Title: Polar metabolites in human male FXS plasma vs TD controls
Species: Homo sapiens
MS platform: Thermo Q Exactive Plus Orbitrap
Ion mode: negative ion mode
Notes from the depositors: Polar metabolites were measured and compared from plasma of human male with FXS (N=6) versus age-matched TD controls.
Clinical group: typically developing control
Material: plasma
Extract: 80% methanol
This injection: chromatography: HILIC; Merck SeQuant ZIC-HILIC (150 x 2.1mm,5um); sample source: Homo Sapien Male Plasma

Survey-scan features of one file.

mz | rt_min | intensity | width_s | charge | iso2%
94.040 | 15.76 | 8.1e4 | 12 | - | -
174.041 | 15.76 | 6.8e4 | 20 | - | -
185.046 | 15.78 | 8.3e4 | 16 | - | -
219.088 | 15.78 | 6.8e4 | 39 | - | -
118.004 | 15.78 | 6.6e4 | 10 | - | -
189.041 | 15.80 | 6.4e4 | 20 | - | -
94.982 | 15.83 | 1.6e5 | 20 | - | -
563.858 | 15.83 | 7.8e4 | 105 | - | -
172.949 | 15.85 | 7.7e4 | 12 | - | -
562.858 | 15.95 | 2.5e5 | 102 | - | -
485.880 | 15.95 | 2.5e5 | 107 | - | -
486.877 | 15.95 | 1.8e5 | 101 | - | -
94.976 | 15.95 | 1.5e5 | 23 | - | -
133.051 | 16.04 | 6.5e5 | 13 | - | -
94.003 | 16.04 | 2.6e5 | 12 | - | -
104.024 | 16.04 | 1.0e5 | 10 | - | -
172.949 | 16.04 | 9.1e4 | 12 | - | -
126.019 | 16.04 | 9.0e4 | 26 | - | -
79.029 | 16.04 | 8.9e4 | 13 | - | -
149.054 | 16.04 | 8.5e4 | 23 | - | -
118.003 | 16.04 | 8.0e4 | 22 | - | -
153.066 | 16.04 | 7.6e4 | 12 | - | -
123.038 | 16.04 | 7.6e4 | 6 | - | -
144.019 | 16.04 | 6.7e4 | 9 | - | -
115.014 | 16.04 | 6.7e4 | 13 | - | -
182.056 | 16.04 | 6.6e4 | 10 | - | -
163.050 | 16.04 | 6.4e4 | 16 | - | -
136.014 | 16.04 | 6.3e4 | 23 | - | -
123.030 | 16.12 | 1.0e5 | 9 | - | -
94.040 | 16.12 | 1.0e5 | 10 | - | -
544.847 | 16.12 | 9.9e4 | 118 | - | -
172.949 | 16.12 | 8.4e4 | 10 | - | -
219.088 | 16.12 | 6.9e4 | 23 | - | -
466.870 | 16.14 | 1.8e5 | 101 | - | -
133.051 | 16.21 | 4.7e5 | 13 | - | -
131.034 | 16.29 | 6.9e5 | 13 | - | -
94.040 | 16.29 | 1.2e5 | 9 | - | -
115.014 | 16.29 | 8.1e4 | 6 | - | -
174.041 | 16.29 | 6.8e4 | 13 | - | -
127.014 | 16.29 | 6.4e4 | 9 | - | -
